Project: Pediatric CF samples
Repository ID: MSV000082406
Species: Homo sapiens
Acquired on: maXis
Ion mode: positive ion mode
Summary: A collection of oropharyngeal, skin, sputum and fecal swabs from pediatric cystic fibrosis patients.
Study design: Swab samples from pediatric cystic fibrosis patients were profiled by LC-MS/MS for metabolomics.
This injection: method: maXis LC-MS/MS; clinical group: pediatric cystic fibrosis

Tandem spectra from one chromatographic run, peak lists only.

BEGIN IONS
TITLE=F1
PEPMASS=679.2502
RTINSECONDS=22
367.1394 6
366.1379 12
365.1339 100
339.1058 5
338.1067 13
337.1043 43
END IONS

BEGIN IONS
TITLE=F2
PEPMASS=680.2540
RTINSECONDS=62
500.8647 5
458.8697 6
453.5177 5
370.9546 5
366.1347 18
365.1353 100
339.1080 9
338.1013 21
337.1002 59
337.0644 7
267.0241 4
238.9983 6
235.0040 6
234.0730 7
END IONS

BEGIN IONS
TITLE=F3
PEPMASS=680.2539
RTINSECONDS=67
529.8578 6
529.1670 9
467.9588 6
368.1447 7
367.1363 7
366.9335 8
366.1358 27
365.2542 6
365.1388 100
339.0988 7
338.1048 27
337.1027 65
321.0466 6
233.0763 12
END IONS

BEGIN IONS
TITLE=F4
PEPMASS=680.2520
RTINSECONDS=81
638.3455 8
585.9088 6
560.7623 6
557.8224 6
508.9434 6
386.9375 6
377.0746 6
367.1388 7
366.1370 27
365.1335 100
339.1086 7
338.1093 16
337.1031 47
105.0328 8
END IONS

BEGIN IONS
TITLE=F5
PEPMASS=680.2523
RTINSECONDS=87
651.5675 3
592.9509 4
469.0573 3
448.9412 4
440.0796 5
434.9211 4
422.8981 4
380.9740 4
366.1359 19
365.1356 100
339.1151 5
338.1098 8
337.1016 26
267.0831 4
END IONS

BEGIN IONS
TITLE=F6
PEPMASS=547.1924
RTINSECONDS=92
491.0265 5
443.9916 4
443.0721 4
415.8738 5
390.8557 4
356.0099 5
338.1048 19
337.8696 5
337.2727 5
337.1049 100
234.0763 4
233.0760 22
215.0149 5
128.9898 8
END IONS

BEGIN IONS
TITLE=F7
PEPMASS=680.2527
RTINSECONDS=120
588.9457 4
587.8602 6
584.3772 6
516.6072 6
468.7997 5
380.9094 4
366.1394 15
365.1352 100
355.0561 5
339.1036 6
338.1097 8
337.0994 41
292.8857 4
173.0853 7
END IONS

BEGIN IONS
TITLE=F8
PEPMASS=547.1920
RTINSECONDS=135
520.8480 6
409.4426 4
387.0670 5
386.7114 4
364.0035 4
348.9830 4
340.9726 5
338.1096 15
337.1532 8
337.1045 100
300.9861 4
258.9540 4
233.0742 11
226.8963 5
END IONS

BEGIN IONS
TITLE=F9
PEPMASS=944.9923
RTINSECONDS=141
944.9964 100
858.9817 17
837.4841 14
833.4586 17
742.9391 22
689.0397 20
670.7603 22
643.7250 14
627.6375 13
598.8882 13
586.7079 14
490.7000 15
337.1010 34
183.0961 19
END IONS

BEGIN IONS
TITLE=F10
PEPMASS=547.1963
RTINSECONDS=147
528.7113 6
472.9823 4
466.8496 5
465.8673 6
392.8013 4
357.9469 6
355.0184 4
338.1140 11
337.1010 100
297.0538 5
233.0758 21
194.8951 4
143.1056 5
105.0713 8
END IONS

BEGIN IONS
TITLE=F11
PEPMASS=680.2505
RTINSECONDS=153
567.9371 5
553.4837 9
475.9661 6
468.1019 6
465.0464 7
423.0997 10
366.2113 6
366.1379 32
365.1376 100
342.0780 6
338.1088 20
337.1091 51
296.8592 6
243.0987 7
END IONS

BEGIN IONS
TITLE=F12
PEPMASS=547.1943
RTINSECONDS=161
473.9611 3
424.4963 4
365.1389 3
339.1085 5
338.1089 21
337.1023 100
233.1109 3
233.0771 13
223.0451 3
189.0487 3
186.0283 4
END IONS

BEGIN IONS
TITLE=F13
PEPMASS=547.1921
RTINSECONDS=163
365.1373 4
345.1052 3
339.1081 3
338.1066 13
337.1880 3
337.1027 100
315.9901 3
260.0982 3
234.0962 4
233.0750 15
215.0166 3
134.0140 3
93.9811 4
END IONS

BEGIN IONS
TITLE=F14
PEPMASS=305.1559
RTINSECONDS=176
305.1578 100
245.0280 10
240.9173 10
215.0613 10
191.0089 9
173.0663 8
154.9576 9
151.0804 9
151.0377 9
139.0037 11
116.9873 16
116.0464 9
109.0297 8
94.0722 10
END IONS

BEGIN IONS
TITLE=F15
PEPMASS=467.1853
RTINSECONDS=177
467.1850 100
449.1728 17
383.1932 13
347.1300 25
323.1270 27
313.1502 12
295.1886 11
287.1159 21
263.1064 11
250.0218 12
237.0592 11
233.0795 12
227.0671 12
225.1055 19
END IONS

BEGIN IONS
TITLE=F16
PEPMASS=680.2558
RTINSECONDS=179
462.1279 3
373.0697 3
366.1353 30
365.1333 100
338.1081 12
337.1038 56
END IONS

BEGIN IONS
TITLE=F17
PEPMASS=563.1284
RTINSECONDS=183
517.1501 13
403.0871 12
365.1382 14
337.1031 22
327.0695 11
283.0487 12
259.0595 10
251.1263 100
209.1089 12
203.0229 18
186.0430 10
182.9989 10
167.0688 9
142.9991 9
END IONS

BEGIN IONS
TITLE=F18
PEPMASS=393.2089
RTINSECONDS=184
393.2074 100
391.1920 16
268.0539 6
212.0566 5
195.1013 7
177.0811 5
172.0417 6
171.0813 5
167.0690 13
163.0696 6
159.0092 5
123.0493 5
109.0665 5
97.0286 5
END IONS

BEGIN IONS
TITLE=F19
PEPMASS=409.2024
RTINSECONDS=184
409.2027 63
407.1882 10
392.1893 18
391.1902 100
349.1000 9
329.0160 10
309.0696 9
261.0190 9
252.0622 9
212.9317 8
207.0471 8
199.0429 17
189.0018 11
123.0449 10
END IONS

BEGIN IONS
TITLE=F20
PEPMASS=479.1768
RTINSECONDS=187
267.1144 54
263.0937 86
261.1122 61
251.1229 100
251.0808 59
235.0934 75
234.0977 58
233.0773 81
204.0808 75
197.0817 64
194.0536 95
192.0774 79
185.0797 66
163.0269 57
END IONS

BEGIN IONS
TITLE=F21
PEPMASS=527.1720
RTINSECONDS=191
527.1721 60
525.2842 100
525.2073 9
467.1476 11
426.8210 8
404.1939 10
356.6739 8
299.0978 8
278.8527 10
267.1508 9
212.0731 8
211.0735 8
185.0427 8
129.1052 8
END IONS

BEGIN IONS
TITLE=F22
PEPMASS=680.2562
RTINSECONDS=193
536.7990 3
367.1414 6
366.1393 25
365.1331 100
365.0842 3
338.1116 9
337.1027 55
227.1088 3
END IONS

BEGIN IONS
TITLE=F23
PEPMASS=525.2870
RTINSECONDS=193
525.2902 100
487.1473 8
466.1230 6
427.0311 6
395.0614 6
365.1346 14
346.0165 6
338.1037 10
337.1038 22
297.1096 6
283.1514 9
256.0205 7
211.0967 7
182.0530 6
END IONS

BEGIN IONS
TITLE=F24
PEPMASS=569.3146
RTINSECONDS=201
569.3093 100
474.9249 5
437.0888 5
436.8077 7
339.1481 5
339.1183 4
337.1051 11
285.1489 5
253.1415 5
253.0986 7
249.1093 26
233.1170 6
219.1022 5
107.0862 5
END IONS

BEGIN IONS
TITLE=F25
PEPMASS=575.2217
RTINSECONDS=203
496.9177 7
451.9814 6
387.1517 9
366.1387 31
365.2067 7
365.1350 100
338.1082 21
337.1028 87
286.0509 8
261.1037 27
254.9558 6
233.0773 12
205.0083 7
156.0000 8
END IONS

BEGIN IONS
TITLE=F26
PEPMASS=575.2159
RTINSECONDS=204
575.2152 21
373.1506 7
366.1307 11
365.1833 7
365.1357 100
338.1059 15
337.1045 57
313.0914 7
263.0905 7
262.1161 13
261.1086 28
233.0832 7
200.0494 7
149.0586 8
END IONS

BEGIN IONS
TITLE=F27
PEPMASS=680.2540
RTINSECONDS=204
519.1476 3
425.0484 4
366.1382 17
365.1343 100
338.1048 8
337.1039 51
233.0892 3
END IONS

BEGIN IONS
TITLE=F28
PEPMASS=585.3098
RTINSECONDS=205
585.3096 100
583.3018 10
567.3040 23
485.9274 8
391.0811 8
349.0449 7
338.1099 13
337.0993 15
325.0954 8
323.1471 8
267.1580 12
262.0346 8
249.1143 14
152.1240 8
END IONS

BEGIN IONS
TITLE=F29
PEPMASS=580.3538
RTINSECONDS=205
387.1436 8
366.1471 8
365.1350 10
338.0999 20
337.1026 100
313.0708 7
273.0463 7
269.1363 10
268.1524 19
267.1555 39
265.1439 17
249.1076 12
208.1021 10
207.1034 12
END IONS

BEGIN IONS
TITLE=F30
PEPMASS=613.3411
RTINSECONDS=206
613.3389 100
476.0053 7
414.1292 10
405.1660 7
378.1892 7
366.1373 16
365.1306 18
365.0989 8
307.1131 7
303.0674 9
285.0542 10
249.1097 12
237.0887 7
193.0018 8
END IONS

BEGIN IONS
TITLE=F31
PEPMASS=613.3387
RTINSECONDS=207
613.3381 100
547.2635 9
495.0815 6
452.7634 5
431.0327 6
420.3767 6
366.1295 9
366.0271 5
365.1335 13
339.1161 9
323.0757 9
320.0426 6
269.1334 7
251.1161 5
END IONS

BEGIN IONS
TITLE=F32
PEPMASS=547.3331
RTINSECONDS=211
545.1915 3
456.8459 4
371.1988 3
365.1379 5
338.1133 16
337.1032 100
323.0971 3
291.1116 3
285.7636 4
249.0611 4
233.0781 14
214.9916 3
193.0179 3
133.0872 6
END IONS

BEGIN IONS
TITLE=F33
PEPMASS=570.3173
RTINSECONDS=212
570.3169 100
521.2750 2
421.0240 3
410.1219 3
365.1372 4
351.2132 2
339.1333 3
337.1103 6
331.1509 2
290.0107 2
256.1010 3
250.1113 5
249.1107 29
219.1065 6
END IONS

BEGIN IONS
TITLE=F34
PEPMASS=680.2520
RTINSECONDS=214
397.1292 3
367.1684 3
366.1371 20
365.1347 100
337.1016 59
133.0831 3
END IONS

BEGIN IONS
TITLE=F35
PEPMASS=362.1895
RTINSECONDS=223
362.1877 42
360.1870 9
359.1758 13
339.6549 8
338.1731 8
317.0378 8
256.0464 7
177.1070 12
167.0649 9
164.9828 7
164.0776 19
163.0754 87
106.0384 8
105.0330 100
END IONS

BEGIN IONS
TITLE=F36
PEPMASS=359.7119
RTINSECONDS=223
337.1685 20
331.1692 19
287.1490 19
239.1497 20
231.1000 18
218.0990 21
196.0836 24
181.0494 24
177.1132 34
164.0815 16
163.0736 100
156.1057 15
106.0391 20
105.0330 85
END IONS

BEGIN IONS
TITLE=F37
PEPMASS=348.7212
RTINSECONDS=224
347.1428 8
260.0990 8
243.0794 15
223.0667 14
215.0215 9
209.0501 11
201.1543 8
192.0589 8
188.0911 9
181.0481 8
160.0415 100
149.0589 8
133.0842 20
111.0432 8
END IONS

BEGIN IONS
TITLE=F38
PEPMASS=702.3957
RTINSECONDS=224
702.3954 100
699.2797 4
551.1419 3
542.5578 4
514.1031 4
483.1260 5
470.0046 3
453.2739 3
416.5077 3
407.0657 4
390.0256 3
348.1168 4
199.0852 4
151.1128 4
END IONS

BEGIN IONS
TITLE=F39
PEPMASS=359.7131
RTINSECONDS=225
256.0502 14
239.1115 9
223.0850 10
215.0229 12
214.9754 9
202.1028 10
189.0873 11
187.0574 10
175.0247 9
164.0761 26
163.0757 100
139.0226 9
133.0949 9
105.0331 53
END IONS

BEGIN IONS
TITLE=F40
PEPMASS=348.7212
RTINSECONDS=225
311.0706 11
283.1182 14
245.0691 9
236.1155 9
231.1844 12
223.0657 9
215.0150 14
197.0036 9
191.0826 11
177.1083 10
160.0432 100
158.9922 10
137.0312 13
114.0381 23
END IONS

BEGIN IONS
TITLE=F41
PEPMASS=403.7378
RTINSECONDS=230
381.7022 30
381.1928 31
310.0823 31
287.1413 28
283.1260 33
272.1487 71
262.1307 34
253.0555 32
240.1092 38
221.1438 30
177.1117 79
133.0872 100
105.0308 39
89.0587 30
END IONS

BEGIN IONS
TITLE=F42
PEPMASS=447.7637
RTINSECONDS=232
446.1821 59
445.1869 100
350.0782 37
340.1702 55
339.0163 33
279.1204 34
265.1400 43
249.1128 34
241.1167 36
241.0461 32
233.0818 49
198.0464 35
177.1099 58
163.0486 39
END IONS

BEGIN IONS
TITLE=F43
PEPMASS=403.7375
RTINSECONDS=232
337.0868 10
320.0975 6
309.0239 6
291.1766 6
273.1506 24
272.2228 6
272.1503 100
261.0787 7
260.1748 7
255.0322 8
244.0905 7
233.0805 7
231.1467 6
177.1124 7
END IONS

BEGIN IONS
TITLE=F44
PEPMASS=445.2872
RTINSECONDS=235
427.2089 23
405.2108 21
284.1394 20
277.0939 24
273.0740 22
265.1624 21
245.0748 24
237.1092 23
233.0785 93
221.1382 20
177.1150 21
133.0862 100
102.0696 36
89.0583 28
END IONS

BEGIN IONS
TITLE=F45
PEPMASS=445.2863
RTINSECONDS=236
337.0996 31
287.1441 23
263.0789 47
261.1085 24
259.0897 22
256.1261 21
239.1284 23
234.0816 23
233.0791 100
206.0563 24
195.1214 23
177.1088 61
133.0847 77
89.0607 50
END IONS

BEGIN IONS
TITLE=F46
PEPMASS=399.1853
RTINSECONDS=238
399.1840 12
381.1726 14
249.1049 10
248.1037 19
247.1004 74
231.0888 16
230.0918 16
229.0910 100
213.0778 7
212.0856 8
211.0904 41
194.0671 6
193.0704 21
191.0771 11
END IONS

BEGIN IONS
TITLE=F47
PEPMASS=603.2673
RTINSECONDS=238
600.3490 4
433.1778 4
417.1687 7
416.1663 21
415.1617 100
399.1871 4
366.1421 7
365.1366 11
281.0900 14
264.0845 6
263.0791 63
261.1080 9
245.0670 19
227.0578 20
END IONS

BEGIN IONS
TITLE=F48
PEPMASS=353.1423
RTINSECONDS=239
351.2113 19
351.1763 26
309.1027 27
291.0898 36
268.0941 15
259.0896 10
237.1096 11
225.0446 13
195.0172 17
185.0452 19
177.0057 37
158.9964 21
133.0670 12
107.0486 100
END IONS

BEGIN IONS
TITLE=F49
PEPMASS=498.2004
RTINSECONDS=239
498.1964 38
495.2657 8
417.1757 9
299.1666 14
282.1571 9
281.1531 71
268.0938 38
259.0903 18
188.1115 6
187.1108 45
147.0784 11
133.0642 18
108.0539 6
107.0488 100
END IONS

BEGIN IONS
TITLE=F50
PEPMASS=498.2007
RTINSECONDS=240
495.2681 26
299.1604 15
282.1560 28
281.1522 39
268.0973 33
259.0901 30
188.1153 12
187.1113 61
161.0928 14
147.0819 19
145.0658 12
133.0616 14
108.0509 14
107.0491 100
END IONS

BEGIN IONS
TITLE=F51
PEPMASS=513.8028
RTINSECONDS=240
491.2542 36
425.1004 31
415.1632 39
359.1753 32
349.1855 33
309.1869 30
309.1292 46
307.1175 34
283.1700 38
267.1631 53
233.0831 30
177.1145 67
133.0866 100
107.0526 32
END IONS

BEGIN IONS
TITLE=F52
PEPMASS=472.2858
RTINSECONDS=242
437.1418 15
391.1574 11
365.1977 11
353.0544 11
301.1019 17
295.1504 12
265.1367 15
263.1263 31
262.1125 16
261.1107 100
235.0867 12
233.0753 76
185.0489 17
177.1061 15
END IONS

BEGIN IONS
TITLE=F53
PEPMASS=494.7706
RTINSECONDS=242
494.7744 100
416.1071 16
301.0985 25
297.1505 57
282.1511 24
281.1528 32
233.0806 19
187.1119 33
177.0947 19
166.0879 26
133.0865 78
120.0741 15
107.0484 51
89.0650 26
END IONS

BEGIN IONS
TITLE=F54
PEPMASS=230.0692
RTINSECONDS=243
216.0266 6
215.0219 58
197.0121 24
181.0387 4
179.0006 18
160.9899 14
150.0616 13
149.0595 53
106.0374 16
105.0332 100
END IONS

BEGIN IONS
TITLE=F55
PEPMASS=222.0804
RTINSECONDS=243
207.0491 13
201.0403 16
200.0451 19
199.0447 100
189.0368 5
183.0292 4
182.0331 8
181.0337 19
165.0605 10
163.0257 9
149.0797 4
149.0589 11
105.0339 44
END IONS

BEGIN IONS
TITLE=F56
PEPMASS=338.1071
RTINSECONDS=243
285.0630 17
267.0527 12
219.0145 22
216.0264 34
215.0213 100
197.0125 47
181.0379 15
180.0043 12
179.0002 36
163.0271 19
161.9942 10
160.9893 27
106.0353 15
105.0332 65
END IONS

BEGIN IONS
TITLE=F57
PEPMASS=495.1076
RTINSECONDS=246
305.0234 9
303.0313 25
297.1493 17
286.0651 12
285.0622 100
285.0188 11
279.1361 12
267.0530 81
249.0405 25
237.0911 11
215.0227 77
197.0116 26
179.0009 18
160.9906 13
END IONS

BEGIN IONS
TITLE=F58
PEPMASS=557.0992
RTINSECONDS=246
367.0155 6
366.0239 13
365.0205 100
349.1893 5
349.0058 6
348.0124 6
347.0098 58
301.0529 5
285.0650 30
267.0533 18
249.0404 11
233.0801 4
215.0188 12
133.0856 5
END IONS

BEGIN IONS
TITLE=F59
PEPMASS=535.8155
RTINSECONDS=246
429.1574 47
326.1991 35
325.1973 100
325.1540 39
325.1281 37
323.1805 28
323.1461 49
283.1718 29
279.1376 35
233.0796 63
221.1359 42
177.1137 48
133.0871 99
89.0596 28
END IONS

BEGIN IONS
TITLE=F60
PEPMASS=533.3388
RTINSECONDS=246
429.1492 19
325.1964 100
325.1594 15
323.1860 41
323.1451 49
321.1654 27
321.1311 25
320.0990 16
297.1505 32
279.1342 17
233.0774 83
177.1105 29
149.0579 17
133.0866 30
END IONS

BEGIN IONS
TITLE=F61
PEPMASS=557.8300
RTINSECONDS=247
367.0151 12
366.0233 24
365.0197 100
363.1268 5
351.1750 8
348.0134 7
347.0099 43
283.1748 10
233.0784 8
221.1373 11
188.1003 7
177.1115 22
166.0881 6
133.0850 32
END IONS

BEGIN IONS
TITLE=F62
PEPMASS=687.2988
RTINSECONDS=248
298.1512 19
297.1476 100
280.1422 20
279.1363 90
261.1257 7
251.1054 15
238.0951 4
237.0893 14
223.0753 6
212.1002 4
211.0924 12
150.0631 6
149.0589 72
105.0310 8
END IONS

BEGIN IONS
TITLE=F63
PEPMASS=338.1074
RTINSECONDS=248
286.0643 15
285.0594 27
268.0554 16
216.0234 30
215.0218 91
207.0505 21
199.0439 13
197.0101 49
181.0338 13
161.9958 16
160.9911 37
149.0612 12
106.0376 13
105.0335 100
END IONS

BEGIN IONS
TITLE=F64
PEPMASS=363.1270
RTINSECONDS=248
363.1309 30
353.1058 41
285.0659 45
279.1422 26
267.0506 41
237.0896 25
228.0738 18
215.0246 37
199.0751 33
186.0596 23
176.0400 17
164.0806 25
158.9941 24
105.0338 100
END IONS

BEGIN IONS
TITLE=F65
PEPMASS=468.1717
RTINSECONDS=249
371.1146 8
364.1300 15
363.1274 100
285.0681 7
283.1066 8
282.0998 13
267.0917 20
267.0543 9
264.0878 10
261.1077 36
259.0925 10
258.0824 13
233.0750 19
215.0588 10
END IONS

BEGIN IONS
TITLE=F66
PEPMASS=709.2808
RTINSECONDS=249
517.1964 4
502.1971 3
501.2071 6
500.1950 36
499.1954 100
496.1781 10
366.1357 6
365.1328 24
347.0819 3
233.0766 22
END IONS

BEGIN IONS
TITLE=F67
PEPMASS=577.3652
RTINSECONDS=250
367.1424 7
366.1371 26
365.1343 100
337.1065 6
233.0783 6
177.1121 4
133.0854 12
END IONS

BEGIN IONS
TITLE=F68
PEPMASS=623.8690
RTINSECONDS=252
622.0167 29
337.1023 31
299.1665 19
283.1798 48
281.1481 21
233.0803 27
221.1376 43
210.1115 20
188.1020 25
177.1128 100
166.0921 41
133.0841 99
107.0502 40
89.0576 50
END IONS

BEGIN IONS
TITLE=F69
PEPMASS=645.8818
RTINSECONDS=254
643.2320 14
327.2032 26
309.1862 15
283.1749 34
265.1637 18
221.1367 39
210.1137 18
199.1272 17
188.1001 18
177.1104 61
166.0885 25
134.0938 18
133.0871 100
89.0595 63
END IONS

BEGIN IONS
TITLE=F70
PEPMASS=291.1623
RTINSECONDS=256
274.1557 7
273.1571 12
255.1457 9
231.1048 9
209.0696 12
195.0882 10
194.0945 22
193.0909 100
191.0594 5
175.0920 6
175.0780 7
173.0511 6
171.0531 5
139.0583 7
END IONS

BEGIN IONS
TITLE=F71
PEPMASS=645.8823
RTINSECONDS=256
644.2405 72
643.2343 100
539.2708 15
487.6924 14
365.1334 28
337.1062 30
233.0768 18
221.1364 15
210.1122 15
199.1198 14
177.1131 53
166.0864 20
149.0627 24
133.0869 16
END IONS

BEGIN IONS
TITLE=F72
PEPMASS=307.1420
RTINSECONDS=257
227.0785 10
210.0720 8
209.0689 100
191.0583 35
173.0477 13
155.0381 15
END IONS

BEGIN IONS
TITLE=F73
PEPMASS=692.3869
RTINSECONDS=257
692.3878 100
690.4373 11
689.9142 7
689.3727 6
365.1249 10
337.1080 6
233.0771 11
221.1441 6
210.1142 9
188.1014 12
178.1252 6
177.1108 16
166.0884 7
133.0841 20
END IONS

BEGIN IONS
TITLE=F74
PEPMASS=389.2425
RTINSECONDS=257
292.1603 7
291.1544 12
275.1491 8
273.1531 38
271.1452 10
255.1410 9
228.1008 7
209.0696 32
195.0892 11
194.0912 11
193.0911 100
175.0640 12
149.0214 7
124.0514 7
END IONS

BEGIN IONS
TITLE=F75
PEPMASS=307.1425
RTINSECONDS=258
227.0761 6
210.0727 8
209.0695 100
191.0580 33
173.0474 21
155.0394 12
105.0314 3
84.9579 4
END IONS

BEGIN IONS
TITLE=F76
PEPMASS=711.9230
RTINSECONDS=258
711.9226 56
399.1123 26
371.2275 27
371.1138 29
365.1986 27
283.1717 32
233.0802 21
221.1385 33
210.1133 28
188.1082 32
178.1152 35
177.1138 92
149.0948 23
133.0854 100
END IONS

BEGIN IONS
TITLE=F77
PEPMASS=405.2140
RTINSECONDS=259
282.0413 8
267.1586 9
237.1124 8
236.1340 8
215.0224 10
209.0682 100
204.0366 7
191.0604 23
187.0353 8
173.0473 26
157.0911 9
155.0345 9
128.9856 8
105.0335 9
END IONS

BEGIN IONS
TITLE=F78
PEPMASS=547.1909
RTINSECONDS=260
338.1074 29
337.1032 100
233.0779 16
END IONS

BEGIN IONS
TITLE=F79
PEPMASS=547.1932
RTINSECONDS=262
338.1063 17
337.1032 100
233.0779 11
END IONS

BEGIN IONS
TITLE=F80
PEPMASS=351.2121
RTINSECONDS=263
351.2114 100
349.1945 10
333.2069 6
273.1027 8
251.0761 9
215.0226 11
199.0805 6
199.0425 9
197.0155 11
183.0806 10
166.0430 7
153.0935 8
145.0721 6
102.9286 7
END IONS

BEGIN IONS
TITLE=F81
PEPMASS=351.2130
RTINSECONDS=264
351.2135 100
349.1843 6
333.2018 6
247.0884 5
229.0710 5
209.0719 6
201.0418 9
197.0090 10
169.0623 5
160.0454 11
143.0623 7
118.0670 7
114.0378 9
105.0326 6
END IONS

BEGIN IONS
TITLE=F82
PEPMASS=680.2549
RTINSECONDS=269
631.2222 3
393.1975 4
367.1390 4
366.1391 30
365.1353 100
338.1000 9
337.1019 70
169.1054 3
131.0448 4
END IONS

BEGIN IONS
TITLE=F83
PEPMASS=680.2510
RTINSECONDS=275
366.1401 29
365.1352 100
338.1103 7
337.1040 51
335.1830 4
233.0786 5
131.0842 4
END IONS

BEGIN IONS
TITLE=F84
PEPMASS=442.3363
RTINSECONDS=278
311.1324 6
267.0150 5
247.0961 13
243.1070 6
236.1249 7
236.0110 6
234.0804 12
233.0771 100
231.0348 6
229.0210 7
206.1248 7
186.0546 6
181.0497 7
136.0773 7
END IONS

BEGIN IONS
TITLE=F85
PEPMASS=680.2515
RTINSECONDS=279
677.3383 3
440.2458 4
367.1440 3
366.1396 21
365.1341 100
338.1057 9
337.1569 4
337.1046 49
235.1710 3
79.0587 4
END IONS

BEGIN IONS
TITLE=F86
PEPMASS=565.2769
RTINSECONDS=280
348.0755 3
347.7125 3
339.1175 4
338.1081 26
337.1581 3
337.1013 100
285.0602 4
255.0579 3
251.1626 12
249.1406 7
233.0787 5
196.0417 3
132.0872 3
END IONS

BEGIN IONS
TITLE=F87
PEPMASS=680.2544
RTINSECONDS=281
515.6508 3
512.5859 4
367.1460 4
366.1365 17
365.1362 100
338.1061 14
337.1042 64
205.0824 4
205.0435 4
END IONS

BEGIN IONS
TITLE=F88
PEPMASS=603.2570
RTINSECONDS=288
367.1380 4
366.1370 21
365.1336 100
262.1158 5
261.1088 23
END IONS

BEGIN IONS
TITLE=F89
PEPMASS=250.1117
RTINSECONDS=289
241.0729 7
240.0755 12
239.0760 67
222.0658 11
221.0636 32
203.0546 14
201.0438 16
200.0476 15
199.0451 100
181.0337 14
163.0764 8
163.0198 10
135.0476 10
105.0337 67
END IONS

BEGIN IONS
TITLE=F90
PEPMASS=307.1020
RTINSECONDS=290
241.0738 13
240.0818 16
239.0748 31
221.0658 14
204.0598 10
203.0539 21
201.0394 19
200.0463 19
199.0443 100
183.0272 10
181.0318 20
163.0262 17
135.0513 11
105.0341 19
END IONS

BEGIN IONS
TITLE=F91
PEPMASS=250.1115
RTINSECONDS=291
241.0721 16
240.0756 15
239.0755 78
221.0654 17
203.0564 11
201.0423 11
200.0470 28
199.0443 100
181.0321 22
135.0511 18
133.0319 8
106.0355 9
105.0329 65
77.0430 9
END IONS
